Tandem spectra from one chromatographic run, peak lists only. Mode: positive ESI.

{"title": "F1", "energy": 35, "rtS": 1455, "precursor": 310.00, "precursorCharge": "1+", "mz_values": [281.91, 245.96, 267.87, 243.96, 203.89, 246.93, 245.00, 201.87, 280.91, 282.95, 209.04, 211.00, 176.86, 266.84, 268.92, 174.91, 179.98, 210.08], "intensity_values": [1000, 583, 557, 373, 201, 176, 171, 141, 130, 126, 99, 92, 84, 72, 70, 64, 55, 52]}

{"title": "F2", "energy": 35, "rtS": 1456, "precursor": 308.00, "mz_values": [279.90, 244.01, 265.90, 201.90, 244.96, 174.86, 208.98, 281.04, 280.83, 207.95, 266.85, 179.95, 237.83, 245.97, 281.95, 209.35, 204.02, 222.96], "intensity_values": [1000, 836, 624, 330, 296, 153, 131, 122, 98, 67, 65, 43, 42, 37, 37, 34, 34, 31]}

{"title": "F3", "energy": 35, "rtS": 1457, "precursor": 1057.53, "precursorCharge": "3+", "mz_values": [1019.42, 1019.70, 1013.15, 1019.12, 1013.86, 1013.41, 1018.72, 976.52, 970.57, 970.24, 975.73, 976.05, 1007.62, 1020.18, 1014.39, 1020.40, 977.14, 1007.99], "intensity_values": [1000, 876, 764, 658, 614, 594, 556, 450, 406, 347, 342, 316, 309, 296, 283, 202, 177, 173]}

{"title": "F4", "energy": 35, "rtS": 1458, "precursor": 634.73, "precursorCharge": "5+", "mz_values": [732.28, 732.68, 608.41, 608.72, 608.11, 586.13, 604.98, 923.95, 605.20, 733.17, 771.79, 441.95, 727.81, 924.52, 924.27, 624.46, 728.30, 771.32], "intensity_values": [1000, 813, 570, 539, 441, 425, 341, 309, 282, 274, 248, 231, 218, 217, 200, 194, 191, 188]}

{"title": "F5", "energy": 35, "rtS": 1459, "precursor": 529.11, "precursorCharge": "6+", "mz_values": [673.33, 507.13, 516.54, 594.86, 585.93, 591.61, 544.43, 514.64, 519.00, 615.09, 592.21, 586.25, 432.44, 592.80, 591.93, 510.41, 507.45, 771.69], "intensity_values": [1000, 647, 590, 459, 454, 428, 417, 388, 339, 319, 317, 312, 312, 300, 297, 295, 295, 279]}

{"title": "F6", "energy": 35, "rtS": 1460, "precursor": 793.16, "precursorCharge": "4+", "mz_values": [764.65, 764.95, 764.34, 924.45, 923.88, 760.30, 732.27, 732.66, 924.79, 988.38, 987.97, 598.24, 980.17, 989.45, 889.12, 987.75, 988.95, 915.31], "intensity_values": [1000, 935, 662, 557, 552, 515, 382, 368, 340, 302, 293, 283, 245, 236, 232, 232, 228, 223]}

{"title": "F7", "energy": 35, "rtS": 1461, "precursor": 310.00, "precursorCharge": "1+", "mz_values": [281.90, 267.90, 246.00, 243.92, 203.92, 245.04, 246.94, 201.84, 280.95, 282.88, 208.92, 268.83, 176.90, 266.91, 207.90, 239.86, 209.86, 266.65], "intensity_values": [1000, 639, 609, 293, 214, 207, 207, 157, 138, 106, 94, 89, 75, 48, 46, 46, 41, 38]}

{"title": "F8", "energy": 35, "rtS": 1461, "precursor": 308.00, "mz_values": [279.92, 243.96, 265.87, 201.91, 245.02, 209.03, 280.95, 174.89, 266.95, 207.96, 179.99, 222.92, 208.65, 245.96, 266.58, 203.06, 237.81, 210.01], "intensity_values": [1000, 807, 602, 380, 244, 143, 135, 105, 89, 84, 56, 49, 41, 33, 31, 31, 28, 25]}

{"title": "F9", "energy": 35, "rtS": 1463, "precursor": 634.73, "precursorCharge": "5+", "mz_values": [732.76, 732.32, 608.61, 732.55, 732.09, 608.17, 728.04, 604.95, 924.44, 585.91, 586.12, 609.10, 659.03, 923.90, 888.36, 441.82, 605.26, 605.76], "intensity_values": [1000, 811, 787, 696, 695, 535, 461, 363, 266, 246, 238, 233, 221, 200, 194, 192, 192, 191]}

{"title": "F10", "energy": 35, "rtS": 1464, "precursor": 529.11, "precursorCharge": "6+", "mz_values": [673.26, 586.16, 673.75, 591.85, 771.43, 544.38, 450.19, 498.70, 514.93, 514.59, 771.77, 401.14, 514.37, 516.64, 507.18, 615.32, 516.06, 510.32], "intensity_values": [1000, 823, 748, 653, 499, 498, 498, 456, 449, 437, 427, 405, 402, 373, 361, 352, 351, 344]}

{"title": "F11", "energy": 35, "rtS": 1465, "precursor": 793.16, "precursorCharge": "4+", "mz_values": [764.56, 764.85, 765.17, 760.67, 633.04, 760.39, 923.94, 988.00, 732.65, 732.42, 924.33, 924.89, 988.44, 760.90, 924.63, 727.98, 725.31, 756.11], "intensity_values": [1000, 945, 723, 693, 663, 618, 583, 573, 565, 535, 505, 486, 440, 434, 408, 380, 374, 360]}

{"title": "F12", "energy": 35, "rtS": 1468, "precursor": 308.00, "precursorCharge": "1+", "mz_values": [243.95, 279.98, 265.86, 201.86, 244.97, 280.99, 174.95, 208.95, 207.98, 266.81, 179.94, 237.89, 215.97, 202.87, 246.06], "intensity_values": [1000, 979, 611, 352, 323, 148, 142, 138, 71, 63, 38, 38, 34, 30, 22]}

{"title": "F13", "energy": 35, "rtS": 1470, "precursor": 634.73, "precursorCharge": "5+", "mz_values": [732.29, 608.38, 732.61, 924.29, 727.82, 733.13, 612.04, 888.93, 658.96, 605.32, 923.95, 728.53, 659.49, 586.49, 585.89, 586.20, 771.39, 659.24], "intensity_values": [1000, 938, 903, 341, 319, 288, 263, 239, 238, 230, 223, 208, 197, 195, 189, 181, 180, 176]}

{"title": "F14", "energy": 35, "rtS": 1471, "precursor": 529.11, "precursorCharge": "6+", "mz_values": [673.31, 591.83, 586.18, 673.73, 498.56, 771.73, 592.34, 432.45, 432.24, 507.12, 450.06, 498.72, 585.92, 514.66, 771.40, 586.48, 674.39, 514.95], "intensity_values": [1000, 720, 718, 668, 664, 664, 660, 655, 648, 635, 618, 600, 577, 565, 540, 534, 528, 490]}

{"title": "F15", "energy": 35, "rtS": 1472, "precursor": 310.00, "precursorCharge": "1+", "mz_values": [281.91, 245.98, 267.82, 243.91, 244.98, 203.93, 246.96, 280.91, 201.83, 282.92, 208.97, 210.97, 176.87, 268.89, 266.80, 207.95, 174.91, 202.94], "intensity_values": [1000, 568, 518, 270, 184, 157, 153, 139, 130, 109, 104, 63, 62, 62, 58, 53, 50, 44]}

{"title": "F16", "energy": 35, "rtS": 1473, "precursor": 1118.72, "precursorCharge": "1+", "mz_values": [1101.37, 1097.30, 1040.97, 1093.45, 987.57, 1092.33, 1099.94, 972.27, 1094.12, 881.82, 681.24, 1090.40, 1101.74, 1011.24, 810.58, 1100.82, 1070.77, 1076.12], "intensity_values": [1000, 612, 511, 497, 469, 368, 364, 359, 358, 343, 338, 337, 331, 330, 320, 310, 309, 288]}

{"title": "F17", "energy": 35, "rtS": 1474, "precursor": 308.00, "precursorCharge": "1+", "mz_values": [279.93, 243.91, 265.81, 201.86, 244.96, 174.91, 280.96, 209.01, 208.09, 207.92, 266.78, 202.92, 179.96, 222.95, 237.90, 281.97, 245.87, 215.91], "intensity_values": [1000, 904, 684, 404, 284, 188, 149, 116, 97, 92, 85, 44, 44, 34, 33, 33, 30, 30]}

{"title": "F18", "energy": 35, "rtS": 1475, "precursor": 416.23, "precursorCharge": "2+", "mz_values": [619.31, 620.23, 213.02, 185.01, 621.27, 575.13, 726.26, 575.68, 504.22, 503.95, 407.01, 214.04, 349.63, 727.27, 504.45, 576.23, 350.24, 363.48], "intensity_values": [1000, 274, 213, 139, 65, 51, 41, 41, 37, 35, 29, 27, 27, 26, 26, 25, 24, 23]}

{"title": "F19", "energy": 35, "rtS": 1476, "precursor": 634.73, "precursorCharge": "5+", "mz_values": [732.24, 732.60, 608.43, 728.08, 609.09, 604.85, 611.82, 605.09, 924.37, 923.87, 582.72, 658.94, 924.80, 771.34, 728.72, 585.72, 807.32, 888.51], "intensity_values": [1000, 971, 877, 438, 388, 364, 335, 313, 298, 273, 266, 250, 235, 233, 205, 202, 187, 179]}

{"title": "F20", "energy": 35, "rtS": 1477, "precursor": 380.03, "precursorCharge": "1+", "mz_values": [311.91, 310.95, 309.95, 312.84], "intensity_values": [1000, 410, 127, 118]}

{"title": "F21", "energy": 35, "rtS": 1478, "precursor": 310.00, "mz_values": [281.90, 245.96, 267.87, 203.91, 243.96, 246.98, 245.00, 282.86, 201.87, 280.91, 208.92, 207.99, 268.88, 176.83, 210.04, 266.85, 209.83, 202.90], "intensity_values": [1000, 607, 606, 248, 234, 198, 187, 133, 102, 99, 84, 70, 70, 66, 57, 56, 49, 43]}

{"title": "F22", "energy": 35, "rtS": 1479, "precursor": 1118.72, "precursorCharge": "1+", "mz_values": [1101.25, 1100.79, 1040.76, 1067.62, 961.04, 1074.23, 920.59, 1066.95, 1097.10, 1100.20, 666.58, 1021.18, 910.96, 1081.66, 830.21, 923.00, 843.78, 1099.35], "intensity_values": [1000, 490, 359, 352, 257, 253, 251, 196, 195, 185, 181, 163, 163, 162, 158, 153, 149, 148]}

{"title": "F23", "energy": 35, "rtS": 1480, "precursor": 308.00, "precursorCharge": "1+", "mz_values": [243.99, 279.91, 265.91, 201.86, 244.96, 280.91, 209.05, 174.84, 266.81, 208.01, 202.87, 180.04, 237.94, 237.74, 215.95, 145.96, 222.92, 245.96], "intensity_values": [1000, 977, 680, 380, 260, 167, 118, 117, 73, 70, 43, 42, 40, 39, 37, 31, 27, 26]}

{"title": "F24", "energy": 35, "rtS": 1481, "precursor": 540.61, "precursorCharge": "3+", "mz_values": [736.25, 736.77, 737.27, 491.26, 525.75, 509.54, 491.91, 525.40, 497.85, 530.27, 679.71, 737.76, 529.94, 529.73, 416.19, 510.10, 794.78, 718.09], "intensity_values": [1000, 785, 285, 179, 150, 106, 102, 96, 93, 86, 76, 73, 66, 65, 53, 47, 43, 40]}

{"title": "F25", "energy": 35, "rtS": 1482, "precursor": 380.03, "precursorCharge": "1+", "mz_values": [311.90, 310.92, 312.87, 309.92], "intensity_values": [1000, 401, 114, 113]}

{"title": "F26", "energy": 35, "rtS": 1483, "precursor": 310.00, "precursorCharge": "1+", "mz_values": [281.93, 245.98, 267.86, 243.96, 203.90, 244.96, 246.93, 201.87, 282.94, 209.00, 280.98, 266.85, 176.91, 209.94, 208.00, 174.96, 268.84, 202.96], "intensity_values": [1000, 642, 620, 354, 219, 218, 200, 133, 114, 106, 104, 92, 89, 75, 71, 66, 65, 47]}

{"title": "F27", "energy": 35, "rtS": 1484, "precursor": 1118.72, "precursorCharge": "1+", "mz_values": [1101.55, 1101.27, 841.87, 1071.67, 1031.42, 861.78, 1099.51, 793.55, 1001.57, 1099.85, 980.86, 985.84, 1021.40, 665.26, 1003.49, 1095.22, 1102.54, 811.13], "intensity_values": [1000, 880, 756, 627, 542, 540, 490, 483, 474, 333, 312, 293, 285, 284, 284, 254, 252, 222]}

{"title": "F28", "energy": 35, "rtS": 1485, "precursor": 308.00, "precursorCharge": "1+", "mz_values": [243.99, 279.91, 265.90, 145.91, 201.85, 244.95, 209.01, 174.84, 208.07, 143.91, 280.90, 266.86, 144.90, 179.92, 237.86, 215.98, 245.95, 146.82], "intensity_values": [1000, 926, 655, 430, 307, 222, 101, 101, 97, 94, 92, 86, 81, 62, 51, 45, 45, 44]}

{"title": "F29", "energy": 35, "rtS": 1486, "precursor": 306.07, "mz_values": [143.86, 244.00, 279.88, 201.92, 265.91, 144.89, 244.95, 174.82, 208.95, 287.85, 208.03], "intensity_values": [1000, 360, 248, 151, 94, 79, 68, 55, 35, 33, 23]}

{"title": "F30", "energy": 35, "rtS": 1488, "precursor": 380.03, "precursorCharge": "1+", "mz_values": [311.88, 310.88, 309.90, 312.88], "intensity_values": [1000, 358, 122, 102]}

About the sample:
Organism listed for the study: Lotus japonicus
MS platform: LTQ-FT (Thermo Fisher Scientific)
Run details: organism: Lotus japonicus; ecotype: B-129; tissue: leaf
Dataset: Metabolic profiling of flavonoids in Lotus japonicus
Repository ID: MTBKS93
